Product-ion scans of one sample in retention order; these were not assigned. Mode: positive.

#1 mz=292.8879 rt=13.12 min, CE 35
over 60%: 89.111	102.113	48.907	97.059	198.250

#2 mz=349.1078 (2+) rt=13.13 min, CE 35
over 60%: 199.476	227.490 | 25 to 60%: 218.484	328.594	329.094	226.991	337.599	328.095	349.107	198.977 | 5 to 25%: 210.984	238.997	227.989	229.992	199.976	213.492	338.100	95.085	344.931	218.984	217.985	104.107	376.887	238.498	204.487	311.858	276.871	71.085

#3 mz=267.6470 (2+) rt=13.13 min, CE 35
over 60%: 245.229	75.026	73.046	155.974 | 25 to 60%: 137.964	91.057	251.877	61.010	123.080	93.036	109.969	274.893	154.966 | 5 to 25%: 273.894	109.101	127.980	126.972	77.041	250.878	202.895	169.086	105.073	90.616	222.883	289.033	135.080	507.671	63.251

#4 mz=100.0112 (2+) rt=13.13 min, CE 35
over 60%: 56.965	42.034 | 25 to 60%: 88.023	67.510	76.515	79.018 | 5 to 25%: 102.127	61.039	58.504	90.526	102.091	58.065	43.018	97.028	70.012	85.520	74.096 | up to 5%: 60.044	61.028	46.065	178.288

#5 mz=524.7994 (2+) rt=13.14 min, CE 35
over 60%: 184.073	104.107 | 25 to 60%: 524.799	478.329	496.339 | 5 to 25%: 86.096	553.258	497.231	552.259	479.332	554.257	496.233	497.343	125.000	185.077 | up to 5%: 282.003	498.232	105.110	515.793	313.274	506.360	240.100	259.001	314.030

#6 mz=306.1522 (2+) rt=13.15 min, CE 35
over 60%: 241.876	197.887	259.887 | 25 to 60%: 264.892 | 5 to 25%: 149.614	117.876	149.624	149.603	282.903	260.885	179.876	207.882	169.892	242.874	157.537	149.594	198.884	149.633	84.959	184.073	104.107	223.865	149.585	138.529 | up to 5%: 283.900	196.889	86.096	135.886

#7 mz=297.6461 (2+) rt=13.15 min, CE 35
over 60%: 240.099	259.000 | 25 to 60%: 178.291	86.096	95.085	256.024	167.022	178.284	84.959	70.533	92.686	437.627	78.759	195.035	552.664	217.938	261.284	277.012	332.846	306.636	94.311	329.892	71.246	125.757	315.027	257.095	192.929

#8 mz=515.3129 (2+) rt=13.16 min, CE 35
over 60%: 515.313	104.107 | 5 to 25%: 478.328	86.096	485.776	313.274 | up to 5%: 486.278	105.110	184.073	449.197

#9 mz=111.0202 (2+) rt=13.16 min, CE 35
over 60%: 116.962	88.503	100.011 | 25 to 60%: 134.972	42.034	97.508	157.988 | 5 to 25%: 75.935	58.932 | up to 5%: 93.946	115.964	79.497	91.006

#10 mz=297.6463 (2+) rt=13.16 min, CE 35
over 60%: 240.099	178.287	259.000 | 25 to 60%: 158.845	104.107	312.320	174.121	74.982	68.092	262.601	98.993	75.169	194.485	82.590	141.473	107.142	77.130	79.612	85.335	83.849

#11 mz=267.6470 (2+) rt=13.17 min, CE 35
over 60%: 149.612	149.622	149.601	245.229 | 25 to 60%: 75.026	149.632	73.047	178.290	91.057	149.592	155.974 | 5 to 25%: 149.583	149.641	274.892	241.069	149.658	149.649	77.042	514.990	172.976	93.036	244.963	251.876	249.543	64.070	392.619	390.105	94.783

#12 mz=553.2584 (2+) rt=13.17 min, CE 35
over 60%: 553.258 | 5 to 25%: 104.107	86.096	523.721	268.006	267.507	257.477	523.221	524.221	367.088	256.978	367.587 | up to 5%: 238.469	501.708	237.971	268.986	265.983	497.231	382.593	266.483	279.515	268.486	388.101	501.208	387.601	279.015	258.502	433.712

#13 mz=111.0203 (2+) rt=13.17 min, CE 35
over 60%: 88.503	116.962 | 25 to 60%: 100.011	42.034 | 5 to 25%: 97.508	134.972	75.935	157.988 | up to 5%: 58.932	85.943	89.005	93.946

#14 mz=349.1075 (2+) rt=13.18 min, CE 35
over 60%: 218.484	199.476	328.594 | 25 to 60%: 329.094	217.985	227.490	178.287	328.095	198.977	337.599 | 5 to 25%: 218.984	226.991	204.486	344.931	190.471	338.100	199.976	229.992	71.085	349.106	210.984	209.479	227.989	95.085	104.107	81.070	276.871	213.492

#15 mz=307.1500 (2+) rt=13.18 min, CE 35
over 60%: 260.885	242.874	178.288 | 25 to 60%: 307.151	275.134	198.884	261.883 | 5 to 25%: 283.900	284.898	275.635	243.872	197.887	284.140	196.888	118.873	86.096	265.890	304.653	255.005	241.877	170.889	126.528	123.080	179.595	289.181	85.969	207.881	283.076

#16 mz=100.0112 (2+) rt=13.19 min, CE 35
over 60%: 55.054 | 25 to 60%: 178.292	72.080	43.018 | 5 to 25%: 44.049	42.034	58.065	72.044	44.013	58.029	82.494	165.317	91.715	68.995	190.370	109.907	70.807	83.933	178.487	51.418	87.824	49.870	165.177	147.378	121.675	114.679	52.382

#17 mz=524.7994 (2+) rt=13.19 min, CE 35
over 60%: 184.073	104.107 | 25 to 60%: 524.799	478.328	496.339 | 5 to 25%: 86.096	553.258	497.231	552.259	479.332	554.256	496.232	497.342	125.000	282.003	498.231 | up to 5%: 185.077	105.110	506.359	314.030	515.793	313.274	240.100	259.001	538.257

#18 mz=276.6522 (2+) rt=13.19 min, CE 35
over 60%: 178.286	235.169 | 25 to 60%: 84.960	97.064	123.080	212.945	119.085	528.442	205.122	350.138	152.550	121.065	77.376	80.206	125.636	78.162	88.867

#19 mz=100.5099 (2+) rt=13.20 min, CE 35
over 60%: 60.044 | 25 to 60%: 43.018	55.054	59.060 | 5 to 25%: 178.290	72.081	42.034	44.013	44.049	58.065 | up to 5%: 58.932	56.049	58.029	72.044

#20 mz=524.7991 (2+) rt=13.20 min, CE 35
over 60%: 184.073	104.107 | 25 to 60%: 478.329 | 5 to 25%: 86.096	554.258	496.340	479.332	498.232	185.077	526.299	553.258	497.232	497.343	105.110	526.377	555.259	125.000	283.999	516.294 | up to 5%: 507.364	316.026	499.234	240.100	498.346	480.334	87.100	178.284	259.002

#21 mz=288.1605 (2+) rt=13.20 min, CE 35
over 60%: 157.537	267.647 | 25 to 60%: 276.652	138.529	184.073	129.524	148.532	104.107 | 5 to 25%: 112.991	166.542	268.148	86.096	131.001	169.045	258.641	240.099	149.610	210.968	149.620	277.154	313.205	288.160	120.519	198.967	125.000	71.085	95.085 | up to 5%: 149.600

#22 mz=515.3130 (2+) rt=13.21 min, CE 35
over 60%: 104.107	515.313 | 5 to 25%: 478.328	86.096	485.776	313.273 | up to 5%: 449.197	105.110	486.278	184.073	240.099

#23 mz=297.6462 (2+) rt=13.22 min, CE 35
over 60%: 178.288 | 5 to 25%: 184.073	240.099	86.096	333.038	351.551	95.085	538.864	104.523	277.136	349.424	83.464	100.368	207.599	128.111	387.119	238.446	439.126	496.537	243.640	258.904	127.703	88.076	73.728	73.653	107.917	154.606

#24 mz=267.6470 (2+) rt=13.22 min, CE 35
over 60%: 245.229	75.026	73.047 | 25 to 60%: 93.036	91.057	77.041	178.284 | 5 to 25%: 61.010	244.962	154.967	123.080	155.975	126.972	178.293	97.101	105.073	87.062	527.157	92.966	107.085	202.896	131.951	100.058	81.070	83.085	97.065	109.064	159.011

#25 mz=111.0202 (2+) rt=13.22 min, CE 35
over 60%: 116.962	88.503	100.011 | 25 to 60%: 134.972	42.034	97.508 | 5 to 25%: 157.988	75.935 | up to 5%: 93.946	58.932	115.964

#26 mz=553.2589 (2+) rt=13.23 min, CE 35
over 60%: 553.258 | 5 to 25%: 104.107	86.096	257.477	267.507	523.721	268.006	256.979	367.587	237.971	524.221	238.470 | up to 5%: 497.231	184.073	523.222	367.088	501.708	268.505	259.001	368.087	382.592	258.502	266.483	433.711	382.093	257.977	397.124	265.984

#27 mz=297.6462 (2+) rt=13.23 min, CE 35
over 60%: 178.284 | 25 to 60%: 178.294 | 5 to 25%: 233.913	240.099	233.901	184.074	86.096	442.704	531.171	66.799	65.458	315.243	186.999	68.482	212.879	333.038	208.577	110.492	70.616	356.372	141.528

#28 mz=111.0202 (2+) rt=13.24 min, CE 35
over 60%: 116.962	88.503	100.011 | 25 to 60%: 134.972	42.034	97.508 | 5 to 25%: 157.988	75.935	58.932	100.513	93.946 | up to 5%: 178.284	89.005	79.498	85.943

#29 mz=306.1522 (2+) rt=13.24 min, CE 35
over 60%: 178.292	241.876	197.886 | 25 to 60%: 259.887	178.283	242.873	182.902	260.885 | 5 to 25%: 84.959	357.194	197.171	159.705	274.656	109.539	265.104	521.544	189.460	186.224	184.072	186.175	68.321	151.451	154.071	426.366	151.097	151.832

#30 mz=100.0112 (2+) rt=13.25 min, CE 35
over 60%: 55.054 | 25 to 60%: 72.080	43.018 | 5 to 25%: 72.044	42.034	44.049	44.013	77.041	41.038	55.018	58.065	56.049	58.029	178.289	57.057	83.085	70.065	114.278	81.070	137.789	83.012	95.585	72.212	44.021	87.907	78.655	65.657	116.678

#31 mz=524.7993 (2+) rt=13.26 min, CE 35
over 60%: 184.073	104.107 | 25 to 60%: 524.799 | 5 to 25%: 478.328	86.096	496.339	553.257	497.231	552.258	185.077	506.359 | up to 5%: 125.000	105.110	479.332	496.232	554.256	282.003	497.342

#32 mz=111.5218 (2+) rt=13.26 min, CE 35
over 60%: 88.503	116.962 | 25 to 60%: 100.011	42.034	97.508 | 5 to 25%: 134.972	75.935	111.519	157.988 | up to 5%: 58.932	89.005	93.946

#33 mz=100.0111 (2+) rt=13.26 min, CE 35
over 60%: 60.044 | 25 to 60%: 43.018 | 5 to 25%: 55.054	59.060	42.034	72.080 | up to 5%: 44.013	72.044	56.049	58.932	44.049	58.029	178.286	59.049

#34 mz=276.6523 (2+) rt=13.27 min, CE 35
over 60%: 212.946	84.959	149.608 | 25 to 60%: 149.619	230.957	149.629	149.599 | 5 to 25%: 235.962	149.638	211.936	235.169	178.288	149.590	109.064	194.935	149.646	149.580	123.080	484.164	171.060	149.655	149.572	119.170	97.065	149.665	102.970	285.935	185.146

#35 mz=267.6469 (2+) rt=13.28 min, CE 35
over 60%: 245.229	75.026	73.047	178.288 | 25 to 60%: 91.057	77.041	93.036 | 5 to 25%: 105.073	123.080	202.895	172.977	154.966	61.010	113.940	97.101	92.966	69.070	169.086	220.906	126.972	87.062	131.951	109.064	226.938	227.219	100.967	116.971	244.949

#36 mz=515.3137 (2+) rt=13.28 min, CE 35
over 60%: 104.107	515.313 | 5 to 25%: 478.328	86.096	485.776	313.273 | up to 5%: 105.110	478.260	149.615	486.278	449.196	479.332	240.099	184.073

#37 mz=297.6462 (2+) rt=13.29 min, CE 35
over 60%: 233.900	178.287	256.024	240.100 | 25 to 60%: 233.912	115.964	251.925	232.928	256.263	333.036	256.003	339.464	71.085	268.293	413.721	160.030	66.075	107.266	74.891	82.116	129.305

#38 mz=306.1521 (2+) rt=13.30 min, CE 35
over 60%: 149.616	149.606	149.626 | 25 to 60%: 149.596	149.636	239.930 | 5 to 25%: 241.876	178.287	149.588	255.881	197.887	113.534	175.409	149.653	109.064	149.578	259.885	183.102	283.877	189.883	149.645	210.584	149.516	265.104	435.372	110.216	270.320	113.059

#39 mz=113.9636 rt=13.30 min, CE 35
over 60%: 80.034 | 25 to 60%: 71.029	42.034 | 5 to 25%: 94.045	100.024	40.987	91.001	58.998	89.039	82.013 | up to 5%: 80.931	100.006

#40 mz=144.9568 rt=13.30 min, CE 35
over 60%: 62.929 | 25 to 60%: 122.019	78.997	97.007 | 5 to 25%: 60.986	121.966	103.955	99.003	104.008	81.014 | up to 5%: 60.957	90.019	80.992	102.013	42.034	120.023

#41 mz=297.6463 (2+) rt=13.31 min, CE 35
over 60%: 178.285	233.913	178.293	240.099	233.901 | 25 to 60%: 251.925	124.991	284.522	69.170	78.120	81.596	213.336	65.451	254.861	153.009	138.607	108.736	241.265	276.716	74.590	72.607

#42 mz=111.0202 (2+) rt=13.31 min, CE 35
over 60%: 88.503	116.962	100.011 | 25 to 60%: 134.972	42.034	97.508 | 5 to 25%: 157.988	75.935 | up to 5%: 97.009	115.964	93.946	58.932	79.498

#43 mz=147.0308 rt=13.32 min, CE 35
over 60%: 64.927	124.015 | 25 to 60%: 78.997	60.986	42.034	97.007 | 5 to 25%: 123.964	105.953	99.003	80.992	147.031 | up to 5%: 122.019	106.004	100.998	102.013

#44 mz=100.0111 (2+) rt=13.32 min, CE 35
over 60%: 55.054 | 25 to 60%: 43.018	72.080	44.013	56.049	42.034	72.044 | 5 to 25%: 178.290	55.018	58.029	57.045	82.065	44.049	58.065	83.013	83.085	59.049	81.070	57.057	44.021	82.028	68.995	109.785	61.011	130.786	62.392	103.141	143.422

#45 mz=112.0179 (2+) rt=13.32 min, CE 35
over 60%: 88.503	116.962 | 25 to 60%: 100.011	42.034 | 5 to 25%: 97.508	134.972	75.935	157.988 | up to 5%: 89.005	58.932	93.946

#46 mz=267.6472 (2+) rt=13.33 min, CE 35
over 60%: 245.229	75.026	73.047	77.041	91.057 | 25 to 60%: 93.036	61.010	123.080 | 5 to 25%: 172.977	220.906	227.219	178.292	105.073	226.938	69.070	116.962	131.951	192.911	87.062	154.967	126.972	119.089	244.962	92.966	202.895	109.065	113.963	209.117

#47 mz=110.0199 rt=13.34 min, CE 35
over 60%: 42.034	72.937	87.004 | 5 to 25%: 96.009	90.947	71.940	55.934 | up to 5%: 84.003	99.948	98.013

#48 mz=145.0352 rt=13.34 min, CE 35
over 60%: 62.929 | 25 to 60%: 122.019	78.997	97.007	60.986 | 5 to 25%: 121.966	103.955	104.008	99.003	80.992	81.014 | up to 5%: 145.035	60.957

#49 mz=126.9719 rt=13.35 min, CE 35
over 60%: 42.034	85.007	111.968	86.006 | 25 to 60%: 70.941 | 5 to 25%: 109.969	77.001	88.952	68.942	94.012	104.963	76.001 | up to 5%: 73.999	95.011	55.934	65.940	86.953	51.940	84.009

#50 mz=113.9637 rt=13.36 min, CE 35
over 60%: 71.029	80.034 | 25 to 60%: 42.034 | 5 to 25%: 82.013	58.998	40.987	100.024	91.001	72.937	94.045 | up to 5%: 89.039	44.049	41.038	62.024

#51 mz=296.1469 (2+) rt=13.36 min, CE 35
over 60%: 149.614	149.603	149.624	256.003 | 25 to 60%: 273.005	149.634	149.594	86.096 | 5 to 25%: 254.932	213.888	231.899	149.584	104.107	149.577	178.291	71.085	165.523	149.514	149.642	178.284	113.963	149.661	214.939	149.651	100.967	330.040	151.934	342.830

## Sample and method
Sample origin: Homo sapiens
Instrument: Thermo Orbitrap Fusion Lumos Tribrid
Method: reversed-phase positive
Clinical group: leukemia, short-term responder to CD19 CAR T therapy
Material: bone marrow serum
Time: day 28 after CAR T infusion
Treatment: CD19 CAR T cell therapy
Run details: sample source: Bone marrow serum
Dataset: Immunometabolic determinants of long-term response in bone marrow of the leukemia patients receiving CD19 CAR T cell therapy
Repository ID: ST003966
